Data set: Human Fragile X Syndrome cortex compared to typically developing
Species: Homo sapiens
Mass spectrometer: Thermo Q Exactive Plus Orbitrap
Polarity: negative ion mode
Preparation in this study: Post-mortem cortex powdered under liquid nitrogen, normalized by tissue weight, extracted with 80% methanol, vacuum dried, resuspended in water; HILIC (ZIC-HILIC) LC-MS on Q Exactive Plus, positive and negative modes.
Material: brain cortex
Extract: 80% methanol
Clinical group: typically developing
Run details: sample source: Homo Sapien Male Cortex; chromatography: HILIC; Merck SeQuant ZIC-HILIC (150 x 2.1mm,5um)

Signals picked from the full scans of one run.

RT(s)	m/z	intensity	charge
90	857.459	8.5e4	2
90	311.296	5.3e4	1
90	114.935	4.3e4	-
91	770.925	3.8e5	2
91	358.242	3.2e5	1
91	85.772	2.7e5	-
91	733.906	2.4e5	2
91	81.658	2.2e5	-
91	85.827	2.1e5	-
91	816.457	2.0e5	2
91	799.963	2.0e5	-
91	775.953	1.8e5	2
91	784.940	1.7e5	2
91	81.714	1.7e5	-
91	871.475	1.3e5	2
91	763.447	1.3e5	-
91	87.440	8.4e4	-
91	83.216	8.1e4	-
91	85.770	6.7e4	-
91	81.770	6.0e4	-
91	87.328	5.7e4	-
91	83.272	5.7e4	-
91	149.009	5.6e4	-
91	85.826	5.2e4	-
91	794.951	4.9e4	-
91	81.657	4.9e4	-
91	283.281	4.5e4	-
91	489.606	7.4e4	3
91	407.784	5.5e4	-
93	87.329	2.3e5	-
93	87.385	1.9e5	-
93	802.441	1.8e5	2
93	131.035	1.6e5	-
93	720.899	1.5e5	2
93	757.916	1.4e5	2
93	321.211	1.1e5	-
93	778.941	1.1e5	2
93	92.024	1.1e5	-
93	136.051	1.0e5	-
93	934.663	7.1e4	-
